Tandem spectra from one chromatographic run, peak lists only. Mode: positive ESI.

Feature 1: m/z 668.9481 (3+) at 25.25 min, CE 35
498.0711;97
657.3374;125
745.6258;1000
746.5891;131
1923.3378;148
1961.2748;86
1965.3353;75
1981.3246;352
1987.0660;99
1998.1207;82

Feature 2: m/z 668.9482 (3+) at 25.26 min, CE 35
745.5853;1000
1950.4413;179
1956.8298;136
1965.1759;751
1973.5496;820
1977.4607;365
1986.2742;124
1988.7694;163
1994.6941;90
1998.9459;111

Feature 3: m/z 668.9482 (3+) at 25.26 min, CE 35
745.5220;347
746.1720;170
1865.4851;166
1917.9994;201
1945.5867;752
1971.5341;201
1985.4783;1000
1990.9564;238
1994.4259;160
1995.2521;517

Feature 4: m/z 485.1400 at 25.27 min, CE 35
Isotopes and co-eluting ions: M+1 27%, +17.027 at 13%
246.7288;294
304.3669;270
305.1419;108
323.1183;999
374.6879;104
397.9873;172
443.4377;109
450.3968;1000
467.2287;205
476.4614;212

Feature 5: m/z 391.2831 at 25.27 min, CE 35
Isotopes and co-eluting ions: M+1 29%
148.9995;930
149.9509;372
167.1192;386
168.0939;193
245.0723;342
279.1396;885
280.1467;1000
298.3077;337
360.3834;314
374.9264;276

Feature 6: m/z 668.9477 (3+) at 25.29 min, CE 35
633.1458;134
745.6362;862
746.4597;129
1968.1447;184
1973.9944;239
1976.6442;564
1981.1754;1000
1985.5579;91
1996.7982;92
1999.1564;360

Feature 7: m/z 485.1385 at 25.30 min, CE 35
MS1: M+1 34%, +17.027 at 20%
305.0749;1000
323.1144;639
363.3447;292
369.2295;170
436.5030;207
441.7050;286
443.8623;239
466.3835;127
467.5020;171
479.1567;928

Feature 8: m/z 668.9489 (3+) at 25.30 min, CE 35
498.2521;119
745.6727;1000
746.6969;267
810.2038;182
1826.0081;198
1875.0477;138
1921.7836;214
1972.6031;359
1987.7418;266
1989.9100;437

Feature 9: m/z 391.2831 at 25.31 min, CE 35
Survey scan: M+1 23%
148.9469;589
150.0028;316
166.9350;228
261.3287;210
278.9361;179
280.0908;352
330.3453;1000
331.0995;187
360.1834;270
374.0455;190

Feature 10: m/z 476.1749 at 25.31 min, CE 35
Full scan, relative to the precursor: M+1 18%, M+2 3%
152.0790;43
170.0832;126
332.1928;56
398.4066;121
414.3674;71
440.2404;55
441.2448;240
454.4066;56
458.2189;394
459.2240;1000

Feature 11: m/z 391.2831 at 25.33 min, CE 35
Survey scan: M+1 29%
148.9745;288
149.9816;390
260.7560;199
278.9941;191
280.1677;419
292.8001;216
330.6833;1000
360.0168;483
362.9562;180
383.0328;226

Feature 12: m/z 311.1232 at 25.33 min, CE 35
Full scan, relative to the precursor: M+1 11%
136.0850;58
165.0342;217
182.0175;1000
293.1904;83
294.1381;148

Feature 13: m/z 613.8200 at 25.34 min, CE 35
275.9511;147
397.9306;94
444.2499;101
472.0042;95
499.1829;112
527.4133;136
569.4592;233
592.0389;119
602.4146;208
606.3487;1000

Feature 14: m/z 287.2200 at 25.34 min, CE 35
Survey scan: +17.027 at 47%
124.8852;99
173.0309;219
174.9085;130
206.1790;110
224.8174;481
246.0191;337
256.9342;65
259.1284;413
269.0590;1000
270.2048;258

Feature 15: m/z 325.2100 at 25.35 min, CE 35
268.1448;170
269.1510;1000

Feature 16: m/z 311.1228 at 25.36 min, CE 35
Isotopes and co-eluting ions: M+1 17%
135.9325;57
165.0096;223
181.9804;1000
293.1528;83
294.1782;62

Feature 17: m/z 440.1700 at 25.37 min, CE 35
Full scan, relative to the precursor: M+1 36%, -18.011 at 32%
166.1157;41
181.9593;143
259.2985;64
311.2292;1000
396.3544;148
399.7870;54
422.2370;230

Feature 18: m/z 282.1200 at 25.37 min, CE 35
135.9475;1000

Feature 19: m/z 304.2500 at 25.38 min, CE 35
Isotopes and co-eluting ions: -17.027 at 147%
231.8927;48
262.9174;1000
263.9474;42
280.7812;173
286.1893;144
286.9853;142

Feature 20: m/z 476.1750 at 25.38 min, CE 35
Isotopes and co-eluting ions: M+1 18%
170.1209;101
344.4217;134
397.6800;201
398.4262;169
425.8330;113
441.2144;343
445.2972;315
446.0626;183
459.2256;1000
468.9435;89

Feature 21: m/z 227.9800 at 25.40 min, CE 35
139.0414;177
154.0438;53
156.0381;73
182.0241;294
186.0125;119
186.9559;1000
199.9672;222
210.0269;74

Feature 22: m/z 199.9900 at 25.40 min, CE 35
158.9059;1000
182.0002;84

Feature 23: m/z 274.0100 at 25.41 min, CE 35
142.8301;215
155.0673;240
232.8689;1000
234.1602;206
239.0798;270
250.8333;213
256.0412;841
257.2015;212
263.2176;191
264.8688;387

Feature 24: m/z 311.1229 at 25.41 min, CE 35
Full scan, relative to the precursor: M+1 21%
136.0420;81
165.0269;152
182.0506;1000
265.1527;51
293.2015;95
294.2543;65

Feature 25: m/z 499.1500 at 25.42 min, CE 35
301.1211;53
337.1448;1000
451.1151;46
463.2804;80
474.1324;48
481.1467;142
485.0038;47

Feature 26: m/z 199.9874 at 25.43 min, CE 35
139.9507;82
154.0881;50
158.8608;1000
180.9870;41
182.1297;172

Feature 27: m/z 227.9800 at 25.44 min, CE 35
110.0650;83
137.8942;191
139.0343;845
154.9229;115
155.9268;418
168.0393;194
182.0051;814
186.0367;407
187.0019;655
200.0702;1000

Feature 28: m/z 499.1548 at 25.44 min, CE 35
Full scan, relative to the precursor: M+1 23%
171.8214;73
301.1335;161
336.9990;1000
463.2168;125
466.8898;58
472.0275;101
487.0811;175

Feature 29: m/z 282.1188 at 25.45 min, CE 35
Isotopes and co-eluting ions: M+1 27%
136.0104;1000

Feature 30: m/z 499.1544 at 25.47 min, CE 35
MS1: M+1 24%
301.1695;194
337.0840;1000

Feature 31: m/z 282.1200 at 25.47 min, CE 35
135.9196;1000

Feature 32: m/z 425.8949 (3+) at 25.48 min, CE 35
173.9720;101
362.4732;625
368.3770;95
478.9919;132
488.0458;841
534.5394;226
543.2948;853
543.9882;276
552.0675;1000
556.0967;102

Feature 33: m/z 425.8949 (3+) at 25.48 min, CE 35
173.9126;99
362.6692;717
368.5085;607
459.7711;91
487.9155;565
488.5637;440
543.3518;1000
544.1891;431
551.8093;517
552.5231;559

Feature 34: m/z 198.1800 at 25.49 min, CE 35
66.9747;289
80.9515;301
84.9140;233
94.9481;894
96.9813;1000
99.8719;256
106.9351;437
121.0491;920
124.9592;386
180.1774;467

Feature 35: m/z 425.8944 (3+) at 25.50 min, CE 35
362.5760;1000
368.2409;215
478.9073;88
488.0623;659
533.3170;87
534.1935;86
543.2239;689
552.0544;695
553.0589;90
575.1616;80

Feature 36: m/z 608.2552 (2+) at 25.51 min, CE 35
359.7513;135
415.2007;182
423.9771;1000
454.9168;209
488.2655;96
534.9846;111
543.9300;389
590.1741;119
599.5612;245
600.1746;136

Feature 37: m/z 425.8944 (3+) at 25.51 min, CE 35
362.6635;1000
368.3865;249
479.0785;118
488.0772;813
534.6237;100
543.2665;948
544.1078;171
552.0496;1000
553.0193;195
574.3622;96

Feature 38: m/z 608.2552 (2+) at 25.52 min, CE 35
423.9698;1000
425.0294;106
464.1375;104
512.3441;112
543.9843;301
544.9124;205
591.5241;111
599.5788;323
752.5205;123
776.4542;112

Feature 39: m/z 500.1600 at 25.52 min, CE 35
319.8394;68
331.0984;48
336.9827;274
338.1337;1000
359.1527;50
403.9512;67
464.3958;54
472.3105;111
480.0458;167

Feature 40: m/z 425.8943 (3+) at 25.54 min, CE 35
362.6078;584
368.2610;236
470.0792;120
488.0211;1000
488.8499;106
533.6575;101
543.3326;526
544.0428;199
552.1336;736
574.6868;121

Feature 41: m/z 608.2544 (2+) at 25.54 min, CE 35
359.4273;79
415.3250;81
423.9407;1000
464.4975;72
488.9689;68
534.9218;88
544.0510;276
593.3707;60
599.5709;263
829.5391;73

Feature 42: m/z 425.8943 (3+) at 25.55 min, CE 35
362.1974;280
362.9034;708
368.3391;445
479.0737;140
488.0904;819
533.4124;134
543.2857;670
543.9910;359
552.0649;1000
574.3261;155

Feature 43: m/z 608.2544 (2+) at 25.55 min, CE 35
423.7702;1000
424.3965;438
454.8967;221
464.2476;130
479.3652;118
512.7157;110
544.0427;685
599.7612;403
600.5436;115
752.5598;99

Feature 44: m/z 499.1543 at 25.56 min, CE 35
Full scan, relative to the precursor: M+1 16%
301.1968;101
302.1980;215
337.1172;545
338.1485;1000
411.0761;54
456.3208;55
458.9141;55
464.1694;99
481.9189;126
490.8671;75

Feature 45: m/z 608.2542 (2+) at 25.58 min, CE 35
415.0995;130
423.9796;1000
454.8036;63
479.1841;56
488.6190;119
544.1866;298
579.1557;59
599.4041;206
600.1212;89
829.4539;67

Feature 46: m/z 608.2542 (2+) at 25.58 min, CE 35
359.3491;48
415.0749;96
423.9009;1000
424.8973;87
454.8123;78
464.5384;60
488.3816;137
543.9312;236
599.5449;214
752.5109;66

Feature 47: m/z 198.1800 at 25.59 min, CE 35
68.9367;416
80.9518;363
82.9682;642
97.0695;1000
106.9848;837
110.9052;355
121.0324;931
127.9242;362
156.9720;554
180.0064;520

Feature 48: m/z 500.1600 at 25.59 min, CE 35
274.2638;43
301.0275;238
302.0522;127
320.2940;127
336.9587;271
338.0754;1000
428.0813;80
454.0209;183
459.2866;98
482.3839;284

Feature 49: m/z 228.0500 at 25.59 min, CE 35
138.0797;164
139.0053;812
153.9886;161
155.9521;344
167.9884;137
182.0369;906
186.0236;304
186.9994;565
199.9977;1000
209.9282;234

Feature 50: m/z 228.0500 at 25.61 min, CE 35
138.9954;572
154.0183;219
155.9186;331
168.0220;115
182.0417;1000
186.0908;420
186.9802;648
200.0397;938
209.9737;169

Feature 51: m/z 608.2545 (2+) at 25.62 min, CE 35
424.0053;1000
424.9838;95
464.3636;80
488.2997;90
535.0528;81
544.0451;337
544.8586;89
591.5909;71
599.5015;295
752.3937;85

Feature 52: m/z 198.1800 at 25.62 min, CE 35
80.9524;209
82.9711;386
96.9644;663
100.0255;230
107.0502;382
110.9259;197
120.9299;218
123.1129;255
156.8436;1000
163.0474;201

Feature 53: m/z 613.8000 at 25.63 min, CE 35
386.3639;401
387.3190;646
427.5248;470
451.2670;1000
466.8342;444
482.0565;734
554.0893;555
567.1779;347
573.9865;504
596.0114;667

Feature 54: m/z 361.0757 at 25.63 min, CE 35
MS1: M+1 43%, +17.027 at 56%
149.1023;73
226.0020;54
265.8901;56
280.0634;170
301.0830;64
318.9390;110
325.6815;83
330.2233;53
342.9323;1000
343.7448;108

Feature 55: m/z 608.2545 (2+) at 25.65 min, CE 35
359.5480;66
415.1937;139
424.0053;1000
425.0413;198
488.3206;69
535.2830;77
543.8259;219
544.5615;133
599.6058;115
829.5706;74

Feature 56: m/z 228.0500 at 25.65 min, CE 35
137.9860;221
139.0132;786
154.0246;202
155.9124;375
168.0072;95
182.0215;927
186.0730;394
186.9669;266
200.0190;1000
209.9120;134

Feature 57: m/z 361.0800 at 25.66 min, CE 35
146.9233;84
212.8658;78
274.9087;76
280.2199;354
307.0383;89
320.0231;149
338.8339;84
340.3159;69
342.9218;1000
355.2968;79

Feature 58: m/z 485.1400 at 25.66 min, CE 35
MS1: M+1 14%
282.3046;173
304.2792;162
305.1743;348
323.0320;1000
439.2726;323
442.0866;510
467.0369;172
471.4445;167
476.8725;137
478.8978;757

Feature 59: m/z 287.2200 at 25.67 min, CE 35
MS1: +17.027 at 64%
183.1455;574
186.9600;347
187.9067;187
199.0403;289
225.1318;606
229.1480;360
242.2285;406
245.9140;413
269.1475;1000
278.2954;414

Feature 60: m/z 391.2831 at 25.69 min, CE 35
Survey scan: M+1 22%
148.9613;386
166.9849;351
167.8557;616
230.1034;567
245.0518;534
267.7001;258
279.8973;609
327.1564;1000
331.1901;378
375.2554;370

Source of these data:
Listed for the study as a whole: food metagenome, blank sample
Instrument: LTQ-FT (Thermo Fisher Scientific)
Run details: food: Tofu; organism: food metagenome
Dataset: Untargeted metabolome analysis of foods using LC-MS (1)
